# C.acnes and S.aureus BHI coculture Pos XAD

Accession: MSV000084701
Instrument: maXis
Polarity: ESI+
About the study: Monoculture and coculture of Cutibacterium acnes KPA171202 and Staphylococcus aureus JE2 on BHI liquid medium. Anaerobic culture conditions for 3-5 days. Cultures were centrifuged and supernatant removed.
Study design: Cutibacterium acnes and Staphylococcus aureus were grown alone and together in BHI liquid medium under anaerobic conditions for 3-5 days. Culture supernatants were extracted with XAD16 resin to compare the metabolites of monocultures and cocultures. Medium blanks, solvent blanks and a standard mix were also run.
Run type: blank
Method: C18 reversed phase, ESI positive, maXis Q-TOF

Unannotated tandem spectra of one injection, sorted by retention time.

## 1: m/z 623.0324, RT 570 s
Big peaks at m/z 540.0057 / 623.0317.
Mid-size peaks at m/z 477.9888 / 558.0185 / 393.9704 / 475.9933 / 455.9874.
Small peaks at m/z 413.9743 / 541.0103 / 415.9698 / 331.9538 / 351.9577 / 478.9843 / 289.9451 / 457.9854 / 353.9532 / 125.9904 / 311.9483 / 287.9468 / 290.9246 / 373.9677 / 559.0208 / 395.9693 / 333.9452 / 329.9611 / 416.9609 / 391.9743 / 269.9363.

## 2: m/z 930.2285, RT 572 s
Big peaks at m/z 930.2303.
Mid-size peaks at m/z 357.0648.
Small peaks at m/z 360.0271 / 355.0692 / 359.0294 / 356.0670 / 361.0278 / 285.0070 / 301.0628 / 375.0761 / 299.0581 / 300.0583 / 432.1012 / 371.1042 / 431.0829 / 695.3959 / 224.0650 / 358.0583 / 373.1053 / 123.1137 / 220.0527 / 346.9875 / 270.2529 / 869.5252 / 430.0735 / 267.9810 / 478.2431 / 286.0074.

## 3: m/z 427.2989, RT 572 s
Big peaks at m/z 427.3015 / 425.2841.
Small peaks at m/z 301.1415 / 155.0184 / 189.0156 / 171.0151 / 316.1342 / 324.3228 / 302.1461 / 319.2927 / 423.3937.

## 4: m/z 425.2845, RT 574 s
Big peaks at m/z 425.2851.
Small peaks at m/z 99.0785 / 229.0477 / 298.1581 / 206.0528 / 260.0641 / 279.0297 / 379.1817.

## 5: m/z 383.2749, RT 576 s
Big peaks at m/z 383.2720 / 381.2869 / 291.1698.
Mid-size peaks at m/z 336.2247 / 206.1178 / 234.1132.
Small peaks at m/z 126.0888 / 279.1661 / 112.0729 / 235.1385 / 292.1682 / 225.1560 / 293.1852 / 265.1475 / 236.1227 / 310.3191 / 381.2102 / 206.0792 / 237.1555 / 238.1556 / 337.1977.

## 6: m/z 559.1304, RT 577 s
Big peaks at m/z 559.1311.
Small peaks at m/z 301.0565 / 223.0616 / 227.0418 / 225.0427 / 357.0668 / 287.0029 / 225.0595 / 285.0088 / 300.0612 / 224.0618 / 299.0617 / 355.0698 / 356.0664 / 302.0623 / 358.0682 / 226.0472 / 228.0398 / 303.0130 / 359.0683 / 305.0155 / 287.9991 / 286.0101 / 374.0988 / 304.0198 / 557.3598 / 289.0002 / 360.0714.

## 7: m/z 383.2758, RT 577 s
Big peaks at m/z 383.2749.
Mid-size peaks at m/z 291.1653 / 336.2278 / 381.2857 / 234.1075.
Small peaks at m/z 126.0881 / 112.0755 / 292.1743 / 206.1178 / 279.1665 / 178.0858 / 336.1381 / 225.1521 / 163.1570 / 166.0824 / 263.1328 / 263.1790 / 267.1149 / 235.1385 / 235.1128 / 341.0902 / 157.1273 / 216.1086 / 233.1622 / 294.3113 / 110.0551 / 124.0685.

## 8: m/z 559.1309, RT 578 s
Big peaks at m/z 559.1308.
Small peaks at m/z 301.0587 / 225.0468 / 357.0675 / 223.0618 / 227.0407 / 287.0059 / 224.0637 / 299.0601 / 302.0587 / 300.0614 / 285.0083 / 286.0077 / 226.0391 / 358.0690 / 288.0054 / 305.0185 / 359.0671 / 167.0541 / 356.0700 / 229.0285 / 355.0709 / 304.0207 / 289.0012 / 228.0351 / 303.0661 / 266.9919 / 269.9783.

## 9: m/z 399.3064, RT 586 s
Big peaks at m/z 399.3050.
Mid-size peaks at m/z 336.2253.
Small peaks at m/z 397.2888 / 337.2266 / 355.1611 / 126.0908 / 216.0031 / 114.0912 / 397.1944 / 215.1325 / 338.2117 / 198.1174 / 243.0780 / 311.3006 / 225.1536.

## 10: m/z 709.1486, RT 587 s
Big peaks at m/z 709.1482.
Small peaks at m/z 357.0641 / 356.0669 / 223.0604 / 355.0625 / 286.0126 / 189.0579 / 707.4417 / 285.0086 / 375.0690 / 431.1133 / 300.0656 / 225.0690 / 341.2383 / 260.1688 / 161.0956 / 358.0686 / 123.0401 / 177.0467 / 615.4251 / 287.9987.

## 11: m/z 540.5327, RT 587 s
Big peaks at m/z 256.2616 / 283.2621 / 311.2899 / 540.5289.
Mid-size peaks at m/z 284.2941 / 282.2777.
Small peaks at m/z 285.2982 / 312.2933 / 499.2690 / 257.2647 / 274.2757 / 285.2738 / 212.2328 / 102.0870 / 537.3516 / 229.0069 / 167.0558 / 299.0575 / 283.2134 / 343.2306 / 327.1911 / 344.2411 / 442.9916 / 281.2906 / 239.0667 / 258.2761 / 175.0056 / 285.0077.

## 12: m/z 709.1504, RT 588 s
Big peaks at m/z 709.1486.
Small peaks at m/z 357.0804 / 707.4775 / 223.0651 / 304.0846.

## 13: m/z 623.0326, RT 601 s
Big peaks at m/z 540.0055 / 623.0331.
Mid-size peaks at m/z 558.0167 / 477.9883 / 475.9935 / 455.9852 / 413.9797 / 393.9684 / 415.9696.
Small peaks at m/z 331.9527 / 541.0026 / 457.9827 / 289.9388 / 353.9515 / 351.9627 / 478.9882 / 269.9372 / 416.9626 / 391.9715 / 310.9878 / 559.0255 / 247.9295 / 395.9677 / 349.9627 / 287.9533 / 329.9515.

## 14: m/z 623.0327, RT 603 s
Big peaks at m/z 623.0306 / 540.0068.
Mid-size peaks at m/z 477.9887 / 558.0178 / 475.9926 / 393.9687 / 455.9858.
Small peaks at m/z 541.0090 / 413.9764 / 331.9567 / 415.9710 / 351.9602 / 457.9824 / 289.9376 / 274.9268 / 395.9613 / 353.9537 / 354.9395 / 333.9508 / 478.9865 / 391.9717 / 269.9360 / 352.9465 / 290.9297 / 287.9498 / 329.9580 / 373.9661 / 602.0185.

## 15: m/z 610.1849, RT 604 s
Big peaks at m/z 355.0688 / 239.0929 / 285.0076.
Mid-size peaks at m/z 299.0619 / 167.0547 / 356.0689 / 418.9958 / 303.0193 / 221.0812.
Small peaks at m/z 240.0949 / 344.9787 / 357.0641 / 225.0472 / 415.0322 / 373.0766 / 419.9935 / 400.9791 / 241.0899 / 416.0395 / 301.0579 / 149.0429 / 300.0570 / 281.0468 / 359.0290 / 361.0315 / 223.0601 / 268.9756 / 421.0025.

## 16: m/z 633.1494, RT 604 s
Big peaks at m/z 633.1506.
Mid-size peaks at m/z 357.0663.
Small peaks at m/z 356.0688 / 358.0665 / 355.0702 / 301.0579 / 225.0412 / 223.0615 / 287.0095 / 300.0637 / 224.0635 / 299.0591 / 285.0077 / 361.0291 / 371.0979 / 288.0082 / 360.0287 / 359.0301 / 374.0793 / 373.0984 / 305.0152 / 304.0234 / 362.0303 / 226.0432 / 286.0105 / 303.0650 / 375.0997 / 283.0535.

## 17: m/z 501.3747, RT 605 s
Big peaks at m/z 501.3753.
Small peaks at m/z 499.3687 / 229.0511 / 461.2751 / 195.0718 / 253.1397 / 372.2244 / 154.9747 / 399.9784 / 485.3117.

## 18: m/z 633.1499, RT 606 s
Big peaks at m/z 633.1495.
Small peaks at m/z 357.0676 / 356.0689 / 301.0570 / 355.0694 / 299.0606 / 223.0615 / 225.0459 / 285.0089 / 358.0682 / 287.0066 / 361.0242 / 300.0630 / 224.0638 / 227.0367 / 286.0091 / 359.0281 / 226.0443 / 167.0535 / 303.0185 / 360.0283 / 302.0593 / 305.0189 / 373.0956 / 375.0802 / 362.0232 / 431.0861 / 374.0917.

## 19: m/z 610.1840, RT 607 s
Big peaks at m/z 355.0689 / 285.0092 / 239.0942 / 299.0607.
Mid-size peaks at m/z 356.0689 / 167.0542 / 357.0657 / 418.9952 / 303.0204.
Small peaks at m/z 300.0624 / 225.0405 / 286.0096 / 223.0608 / 373.0801 / 359.0286 / 240.0935 / 344.9756 / 221.0832 / 415.0380 / 266.9987 / 419.9967 / 287.0039 / 149.0430 / 301.0594 / 168.0556 / 374.0816 / 420.9909 / 281.0508.

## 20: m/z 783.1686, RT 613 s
Big peaks at m/z 783.1706.
Small peaks at m/z 356.0684 / 301.0516 / 355.0680 / 359.0257 / 300.0610 / 285.0210 / 357.0719 / 781.2040 / 437.1929 / 780.5532 / 360.0246 / 283.2642 / 224.0615 / 415.0403 / 287.0085 / 375.0768 / 316.1594 / 298.0970 / 225.0614 / 299.0587.

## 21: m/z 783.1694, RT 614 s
Big peaks at m/z 783.1662.
Small peaks at m/z 781.1779 / 355.0686 / 299.0632 / 223.0641 / 357.0643 / 267.0024 / 176.0603 / 225.0594 / 416.0184 / 359.0195 / 300.0556 / 106.9637 / 358.0683 / 301.0525 / 339.1863 / 141.0345 / 195.9633.

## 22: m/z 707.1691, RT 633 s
Big peaks at m/z 707.1715.
Mid-size peaks at m/z 357.0684.
Small peaks at m/z 299.0619 / 355.0715 / 356.0688 / 223.0618 / 361.0286 / 359.0259 / 300.0615 / 301.0600 / 358.0669 / 225.0520 / 431.0871 / 285.0082 / 360.0308 / 224.0623 / 286.0085 / 302.0606 / 287.0069 / 371.0986 / 167.0531 / 372.0992 / 373.0918 / 375.0826 / 362.0260 / 374.0999 / 359.0706 / 226.0453.

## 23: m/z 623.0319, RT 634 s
Big peaks at m/z 540.0078 / 623.0326.
Mid-size peaks at m/z 477.9886 / 558.0136 / 475.9939 / 393.9695 / 455.9861.
Small peaks at m/z 331.9514 / 415.9721 / 541.0142 / 351.9604 / 478.9905 / 413.9778 / 352.9410 / 373.9683 / 289.9406 / 329.9510 / 353.9583 / 559.0228 / 247.9333 / 457.9778 / 269.9369 / 291.9392 / 391.9764 / 204.9710 / 311.9542 / 287.9408 / 542.0156.

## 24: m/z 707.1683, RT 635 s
Big peaks at m/z 707.1684.
Mid-size peaks at m/z 357.0672.
Small peaks at m/z 355.0693 / 356.0689 / 299.0613 / 223.0623 / 361.0264 / 301.0585 / 359.0280 / 360.0285 / 300.0629 / 225.0559 / 285.0083 / 358.0681 / 224.0636 / 287.0070 / 373.0955 / 431.0860 / 286.0096 / 167.0543 / 430.0904 / 362.0267 / 227.0386 / 372.1014 / 226.0406 / 371.0988 / 429.0872 / 375.0770.

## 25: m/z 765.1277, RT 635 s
Big peaks at m/z 707.1700 / 708.1698.
Mid-size peaks at m/z 709.1680.
Small peaks at m/z 710.1696 / 711.1647 / 467.0936.

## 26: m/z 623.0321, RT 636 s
Big peaks at m/z 623.0351 / 540.0073.
Mid-size peaks at m/z 477.9901 / 558.0188 / 393.9695 / 475.9917 / 415.9716.
Small peaks at m/z 331.9519 / 413.9745 / 455.9914 / 351.9623 / 541.0098 / 395.9675 / 457.9826 / 352.9460 / 519.9950 / 269.9365 / 287.9464 / 289.9436 / 311.9392 / 329.9656 / 243.9373 / 250.9086 / 411.9845.

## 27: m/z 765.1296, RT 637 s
Big peaks at m/z 707.1665 / 708.1732 / 709.1727.
Small peaks at m/z 710.1606 / 711.1708 / 498.1660 / 705.4368 / 708.0765 / 419.9945 / 418.9926 / 413.2620 / 225.1215 / 355.0757 / 431.0946 / 223.0633 / 285.0103 / 224.0609 / 422.2370 / 316.1040 / 359.0244 / 176.0649 / 268.9738 / 285.0318 / 305.0707.

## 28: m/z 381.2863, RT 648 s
Big peaks at m/z 381.2827 / 291.1689.
Mid-size peaks at m/z 234.1130 / 336.2247 / 206.1150 / 279.1645.
Small peaks at m/z 225.1623 / 126.0905 / 292.1721 / 337.2279 / 236.1246 / 178.1194 / 178.0926 / 235.1076 / 293.1746 / 291.1339 / 166.0851 / 263.1373 / 263.1127 / 263.1744 / 208.0993 / 308.1909 / 379.2515 / 315.1625 / 280.1821 / 219.1106 / 121.1059 / 274.1871.

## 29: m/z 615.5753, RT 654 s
Big peaks at m/z 299.0601 / 300.0619 / 615.5822 / 223.0614.
Mid-size peaks at m/z 355.0707 / 225.0478 / 356.0691 / 357.0688 / 301.0587 / 285.0073 / 227.0450 / 281.0495 / 559.5156 / 226.0414.
Small peaks at m/z 555.2759 / 303.0119 / 241.0741 / 168.0530 / 299.0233 / 358.0685 / 266.9987 / 286.0071 / 224.0642 / 284.0462 / 560.5220 / 297.0603 / 242.0924 / 149.0376.

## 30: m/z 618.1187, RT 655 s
Big peaks at m/z 618.1206 / 540.0041.
Mid-size peaks at m/z 615.5724 / 616.5838 / 477.9970 / 475.9943 / 558.0139 / 301.0593.
Small peaks at m/z 559.5212 / 225.0644 / 413.9815 / 300.0630 / 393.9721 / 302.0611 / 225.0444 / 560.5198 / 227.0409 / 455.9815 / 359.0655 / 289.9428 / 351.9600 / 358.0598 / 415.9880 / 357.0678 / 283.0477 / 299.0642 / 415.9568 / 356.0708.

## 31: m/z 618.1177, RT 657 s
Big peaks at m/z 540.0046 / 618.1245.
Mid-size peaks at m/z 559.5319 / 615.5833 / 616.5858 / 393.9747 / 477.9831 / 455.9890 / 558.0115 / 224.0620 / 331.9651 / 478.0200 / 413.9737 / 475.9881 / 415.9651.
Small peaks at m/z 256.0698 / 289.9454 / 223.0594 / 352.0179 / 301.0577 / 577.0272 / 269.0522 / 457.9796 / 394.9204 / 95.0783 / 615.4686 / 209.9623 / 560.5162.

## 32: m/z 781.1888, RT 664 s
Big peaks at m/z 781.1879.
Small peaks at m/z 355.0667 / 299.0614 / 356.0739 / 357.0672 / 301.0554 / 359.0287 / 360.0296 / 285.0090 / 167.0539 / 373.0953 / 372.1049 / 300.0636 / 361.0262 / 358.0717 / 224.0627 / 223.0610 / 371.1012 / 429.0851 / 225.0532 / 430.0927 / 375.0812 / 227.0363 / 362.0280 / 298.0810 / 431.0854 / 287.0053 / 302.0543.

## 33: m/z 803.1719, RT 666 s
Big peaks at m/z 541.1213 / 467.1019 / 359.0555.
Mid-size peaks at m/z 542.1240 / 543.1234 / 285.0377 / 468.1020 / 469.0981.
Small peaks at m/z 360.0554 / 211.0176 / 361.0574 / 615.1326 / 433.0752 / 470.1007 / 286.0388 / 136.9993 / 355.0672 / 617.1308 / 239.0953 / 544.1155 / 299.0582 / 616.1399 / 300.0555.

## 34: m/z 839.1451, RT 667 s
Big peaks at m/z 781.1866 / 782.1874 / 783.1897.
Mid-size peaks at m/z 784.1863.
Small peaks at m/z 785.1809 / 781.1017 / 541.1159.

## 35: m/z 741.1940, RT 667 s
Big peaks at m/z 299.0603 / 167.0548.
Mid-size peaks at m/z 359.0288 / 239.0942 / 225.0426 / 300.0627 / 355.0692 / 415.0363.
Small peaks at m/z 344.9758 / 301.0593 / 281.0523 / 360.0351 / 416.0399 / 240.0928 / 285.0092 / 429.0910 / 149.0434 / 345.9783 / 282.0494 / 343.0047 / 341.0188 / 361.0184 / 168.0608 / 357.0645 / 326.9616 / 207.0355 / 283.0360 / 417.0271.

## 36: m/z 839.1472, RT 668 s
Big peaks at m/z 781.1879 / 782.1876.
Mid-size peaks at m/z 783.1886 / 784.1887.
Small peaks at m/z 542.1256 / 785.1885 / 355.0634 / 226.9508 / 420.9929 / 359.0525.

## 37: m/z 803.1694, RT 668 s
Big peaks at m/z 541.1240 / 359.0555 / 467.1018.
Mid-size peaks at m/z 542.1224 / 543.1177 / 469.1058 / 468.1017 / 285.0351.
Small peaks at m/z 360.0567 / 211.0161 / 136.9978 / 286.0352 / 470.0977 / 615.1324 / 361.0504 / 544.1090 / 355.0712 / 803.1794 / 433.0781 / 545.1173 / 287.0360 / 393.0828 / 239.0946 / 356.0643 / 542.9860 / 206.0027 / 616.1266 / 471.0965.

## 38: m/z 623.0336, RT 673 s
Big peaks at m/z 540.0054 / 623.0312.
Mid-size peaks at m/z 558.0144 / 475.9889 / 477.9911 / 455.9866.
Small peaks at m/z 393.9706 / 541.0157 / 413.9753 / 353.9557 / 415.9780 / 289.9386 / 394.9766 / 229.1557 / 204.9730 / 287.9446 / 373.9718 / 248.9779 / 434.9797 / 292.9172 / 331.9562 / 266.9159 / 467.1793 / 580.2740 / 109.0614 / 456.9844 / 395.9772 / 620.4509.

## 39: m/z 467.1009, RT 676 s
Big peaks at m/z 467.1003.
Small peaks at m/z 405.2819 / 317.2073 / 172.0420 / 177.0836 / 465.2230 / 408.1275 / 145.1083 / 284.0961 / 301.1883.

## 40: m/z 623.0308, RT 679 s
Big peaks at m/z 540.0064 / 623.0346.
Mid-size peaks at m/z 455.9908 / 558.0143 / 393.9639 / 477.9843 / 475.9874 / 541.0066.
Small peaks at m/z 415.9616 / 289.9411 / 413.9828 / 189.9615 / 621.4131 / 411.9758 / 351.9436 / 204.9700 / 266.9385 / 333.9426 / 206.9706 / 99.9957 / 159.0108 / 292.9263 / 621.3246 / 477.0015 / 287.9486 / 293.0890 / 345.1424 / 190.9788.

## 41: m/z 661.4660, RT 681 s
Big peaks at m/z 661.4620.
Mid-size peaks at m/z 495.2640 / 489.3503 / 405.2216.
Small peaks at m/z 551.3233 / 607.3986 / 439.2031 / 120.0817 / 468.3661 / 467.3826 / 490.3518 / 320.1921 / 552.3389 / 195.1019 / 333.1219 / 491.3293 / 551.2595 / 227.0307 / 155.0730 / 161.0377 / 192.0856 / 247.0739 / 129.9788.

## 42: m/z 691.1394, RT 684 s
Big peaks at m/z 691.1385.
Small peaks at m/z 299.0577 / 301.0621 / 300.0603 / 223.0633 / 285.0080 / 226.0393 / 356.0741 / 361.0251 / 227.0403 / 357.0635 / 355.0674 / 687.4792 / 373.1082 / 688.4513 / 225.0508 / 374.0710 / 515.3785 / 430.0935 / 203.0608 / 287.0105 / 573.4347 / 564.9994 / 371.0994 / 305.0182 / 241.0777 / 593.2490 / 131.0061.

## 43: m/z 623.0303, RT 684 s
Big peaks at m/z 623.0295 / 540.0079.
Mid-size peaks at m/z 475.9894 / 558.0180 / 477.9914 / 415.9740 / 455.9870.
Small peaks at m/z 393.9664 / 290.9303 / 269.9310 / 395.9698 / 137.0215 / 331.9561 / 373.9646 / 541.0071 / 245.9359 / 211.0337 / 414.9622 / 457.9641 / 247.9254 / 269.9637 / 351.9508 / 478.9907 / 620.4444 / 289.9497 / 374.9672 / 266.9889 / 467.2005.

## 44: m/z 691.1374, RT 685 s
Big peaks at m/z 691.1375.
Small peaks at m/z 299.0614 / 301.0556 / 357.0660 / 223.0629 / 356.0673 / 355.0712 / 285.0050 / 225.0421 / 300.0570 / 227.0377 / 224.0653 / 287.0098 / 361.0184 / 358.0618 / 282.0486 / 371.1010 / 297.0700 / 176.0666 / 431.0871 / 302.0605 / 688.4901 / 281.0509 / 688.4493 / 225.0092 / 213.0082 / 244.0532 / 298.0768.

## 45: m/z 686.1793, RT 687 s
Big peaks at m/z 299.0609 / 355.0668 / 223.0643.
Mid-size peaks at m/z 225.0428 / 357.0658 / 285.0053 / 300.0614 / 359.0284 / 356.0709 / 373.0814.
Small peaks at m/z 429.0876 / 281.0495 / 303.0190 / 371.1013 / 224.0632 / 297.0818 / 361.0295 / 301.0537 / 341.0127 / 430.0865 / 360.0231 / 239.0923 / 268.9779 / 358.0775 / 226.0404 / 298.0868 / 266.9977 / 374.0836.

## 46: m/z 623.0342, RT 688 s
Big peaks at m/z 623.0297 / 540.0042.
Mid-size peaks at m/z 477.9888 / 558.0132 / 475.9936 / 455.9863.
Small peaks at m/z 393.9665 / 331.9536 / 291.9256 / 351.9578 / 247.9288 / 226.0251 / 479.0029 / 415.9740 / 176.0670 / 413.9824 / 229.1520 / 351.0308 / 289.9544 / 164.9949 / 274.9260 / 541.0216 / 147.0036 / 292.9169 / 123.9777 / 540.9944 / 213.0596 / 309.9236.

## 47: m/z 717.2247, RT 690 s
Big peaks at m/z 359.0295 / 237.0781 / 299.0594 / 355.0673.
Mid-size peaks at m/z 223.0600 / 285.0097 / 356.0717 / 429.0858 / 360.0292 / 373.0813 / 371.1012 / 225.0398 / 430.0916 / 300.0636 / 357.0687 / 374.0776 / 238.0770 / 240.0942 / 431.0847.
Small peaks at m/z 286.0077 / 224.0589 / 239.0798 / 167.0534 / 207.0292 / 301.0551 / 297.0877 / 372.1039 / 418.9926.

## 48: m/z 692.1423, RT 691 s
Big peaks at m/z 692.1399.
Small peaks at m/z 299.0561 / 357.0663 / 225.0532 / 300.0603 / 355.0623 / 223.0567 / 162.0484 / 361.1187 / 618.3074 / 358.0680 / 438.9745 / 398.0833 / 548.1526 / 428.2852.

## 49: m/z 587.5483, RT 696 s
Big peaks at m/z 587.5511.
Mid-size peaks at m/z 176.0606.
Small peaks at m/z 274.0793 / 397.1748 / 119.0881 / 406.1416 / 213.0670 / 299.2539 / 158.9616.

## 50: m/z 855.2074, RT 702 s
Big peaks at m/z 855.2055.
Mid-size peaks at m/z 355.0692.
Small peaks at m/z 356.0677 / 357.0674 / 299.0609 / 359.0301 / 223.0611 / 300.0578 / 373.0928 / 285.0094 / 361.0238 / 372.0999 / 225.0428 / 371.0977 / 360.0281 / 301.0582 / 358.0694 / 431.0876 / 429.0812 / 430.0932 / 303.0201 / 167.0540 / 374.0878 / 287.0063 / 286.0109 / 375.0905 / 224.0660 / 168.0515.

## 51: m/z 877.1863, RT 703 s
Big peaks at m/z 541.1190.
Mid-size peaks at m/z 542.1192 / 467.1006 / 433.0744 / 543.1215 / 359.0555 / 468.1065.
Small peaks at m/z 434.0770 / 360.0557 / 615.1333 / 544.1178 / 435.0797 / 616.1403 / 469.1072 / 211.0156 / 136.9974 / 361.0436 / 470.1003 / 436.0741 / 545.1044 / 285.0409 / 618.1282.
